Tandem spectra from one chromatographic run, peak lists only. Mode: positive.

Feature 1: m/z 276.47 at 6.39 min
# Very strong, >50%
129.94 / 136.85 / 183.96 / 192.83 / 203.79 / 216.80 / 228.85 / 234.80 / 253.81 / 273.75

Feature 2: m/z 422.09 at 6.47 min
# Very strong, >50%
422.09
# Medium, 4-15%
138.44 / 161.00 / 215.74 / 254.21 / 260.41 / 341.65 / 362.03 / 383.93 / 419.02

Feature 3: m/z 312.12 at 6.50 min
# Very strong, >50%
214.77 / 312.13
# Strong, 15-50%
49.73 / 107.31 / 138.44 / 154.84 / 192.98 / 200.96 / 294.13 / 300.67

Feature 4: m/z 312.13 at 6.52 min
# Very strong, >50%
120.44 / 136.84 / 138.44 / 150.45 / 291.21 / 312.12
# Strong, 15-50%
111.05 / 111.44 / 147.44 / 195.87

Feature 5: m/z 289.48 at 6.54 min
# Very strong, >50%
112.92 / 129.44 / 136.84 / 138.44 / 140.44 / 146.93 / 155.95 / 166.44 / 183.95 / 240.82

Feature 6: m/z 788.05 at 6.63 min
# Very strong, >50%
183.95 / 788.05
# Strong, 15-50%
454.04 / 490.94 / 729.02 / 730.03
# Medium, 4-15%
104.04 / 256.10 / 362.71 / 370.42

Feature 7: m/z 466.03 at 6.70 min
# Very strong, >50%
294.13
# Strong, 15-50%
137.96 / 173.96 / 237.90 / 294.16 / 295.13 / 312.12 / 379.03 / 395.98 / 463.01

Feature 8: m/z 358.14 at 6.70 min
# Very strong, >50%
358.14
# Strong, 15-50%
54.17 / 106.02 / 135.97 / 174.96 / 261.25 / 267.99 / 316.79 / 327.97 / 340.13

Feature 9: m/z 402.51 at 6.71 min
# Very strong, >50%
340.96 / 400.12 / 402.14
# Strong, 15-50%
154.91 / 165.96 / 259.48 / 260.47 / 292.89 / 292.98 / 356.97

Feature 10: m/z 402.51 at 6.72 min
# Very strong, >50%
340.96 / 402.14
# Strong, 15-50%
169.11 / 268.58 / 272.49 / 292.98 / 327.67 / 341.99 / 400.12 / 402.51

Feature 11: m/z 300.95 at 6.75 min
# Very strong, >50%
120.93 / 136.84
# Strong, 15-50%
105.00 / 118.85 / 120.44 / 130.92 / 160.94 / 180.96 / 230.78 / 268.24

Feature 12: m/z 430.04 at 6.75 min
# Very strong, >50%
51.69 / 155.95 / 164.84 / 169.93 / 187.71 / 244.98 / 252.48 / 255.98 / 275.51 / 430.05

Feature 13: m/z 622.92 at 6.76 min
# Very strong, >50%
282.83 / 622.91
# Strong, 15-50%
176.88 / 183.96 / 202.91 / 264.84 / 294.47 / 341.08 / 442.98 / 461.98

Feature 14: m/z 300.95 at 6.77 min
# Very strong, >50%
95.99 / 107.02 / 108.95 / 119.01 / 141.45 / 143.00 / 151.41 / 154.99 / 252.76 / 264.84

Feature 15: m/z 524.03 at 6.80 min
# Very strong, >50%
104.04 / 183.96 / 341.08
# Strong, 15-50%
65.23 / 154.91 / 205.00 / 257.94
# Medium, 4-15%
206.01 / 342.10 / 524.04

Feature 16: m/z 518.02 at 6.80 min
# Very strong, >50%
456.98 / 458.99
# Strong, 15-50%
104.04 / 226.83 / 457.98 / 460.00
# Medium, 4-15%
126.41 / 130.04 / 365.96 / 518.03

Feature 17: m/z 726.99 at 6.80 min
# Very strong, >50%
726.99
# Strong, 15-50%
78.95 / 112.93 / 141.07 / 207.05 / 232.96 / 297.04 / 383.96 / 485.07 / 681.68

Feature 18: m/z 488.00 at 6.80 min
# Very strong, >50%
444.99
# Strong, 15-50%
145.90 / 194.02 / 206.62 / 212.31 / 248.96 / 288.93 / 382.91 / 418.91 / 436.93

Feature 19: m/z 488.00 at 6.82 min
# Very strong, >50%
176.88 / 444.98
# Strong, 15-50%
123.97 / 389.02 / 400.91 / 418.91 / 419.91 / 444.75 / 445.99 / 447.01

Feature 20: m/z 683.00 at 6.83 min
# Very strong, >50%
683.00
# Strong, 15-50%
44.98 / 165.01 / 183.96 / 318.98 / 412.99 / 424.91 / 601.76 / 650.31 / 681.02

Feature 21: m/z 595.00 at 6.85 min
# Very strong, >50%
595.00
# Medium, 4-15%
197.00 / 253.92 / 283.83 / 326.47 / 380.10 / 449.47 / 499.45 / 549.91 / 576.10

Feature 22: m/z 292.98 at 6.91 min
# Very strong, >50%
136.84
# Strong, 15-50%
68.71 / 94.01 / 118.85 / 129.45 / 134.96 / 142.00 / 188.49 / 223.81 / 225.25

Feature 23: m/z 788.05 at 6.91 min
# Very strong, >50%
183.96
# Strong, 15-50%
184.96 / 207.87 / 514.76 / 606.09 / 729.02 / 730.02 / 788.05
# Medium, 4-15%
482.06 / 579.34

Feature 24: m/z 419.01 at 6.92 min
# Very strong, >50%
419.01
# Medium, 4-15%
139.99 / 273.93 / 285.11 / 304.99 / 308.71 / 358.01 / 390.04 / 397.02 / 401.09

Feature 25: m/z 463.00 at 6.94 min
# Very strong, >50%
294.13 / 463.01
# Strong, 15-50%
295.13 / 312.13 / 313.13 / 392.04
# Medium, 4-15%
275.99 / 302.95 / 376.95 / 391.79

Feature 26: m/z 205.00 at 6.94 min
# Very strong, >50%
148.47 / 161.85 / 202.84 / 203.01
# Strong, 15-50%
106.98 / 121.02 / 142.94 / 145.01 / 159.02 / 164.98

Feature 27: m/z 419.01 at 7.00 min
# Very strong, >50%
419.01
# Strong, 15-50%
154.91 / 166.48 / 183.96 / 308.95 / 333.06 / 342.97 / 379.02 / 416.96 / 417.03

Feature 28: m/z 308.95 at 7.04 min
# Very strong, >50%
45.43 / 114.06 / 134.90 / 136.84 / 154.84 / 194.84
# Strong, 15-50%
140.83 / 154.95 / 170.92 / 180.83

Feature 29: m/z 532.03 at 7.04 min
# Very strong, >50%
472.99 / 474.00
# Strong, 15-50%
97.54 / 104.04 / 142.99 / 146.90 / 167.04 / 228.09 / 256.10 / 532.04

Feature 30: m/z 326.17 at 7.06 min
# Very strong, >50%
326.17
# Strong, 15-50%
107.68 / 187.22
# Medium, 4-15%
138.44 / 158.09 / 192.96 / 245.96 / 265.09 / 273.11 / 289.94

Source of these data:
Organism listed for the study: Bryozoans and Tunicates
Acquired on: maXis
Study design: Benthic interaction samples (mostly bryozoans and tunicates) were collected from ARMS plates in Moorea.
Preparation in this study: Extracted with ethyl acetate and methanol; UPLC-MS/MS on a Bruker maXis qTOF.
Run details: setting: ARMS plates, Moorea, Pacific Ocean; extract: ethyl acetate and methanol; method: UPLC-MS/MS qTOF maXis
Data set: Moorea Interactions 2014 UPLC-MS/MS qTOF Maxis
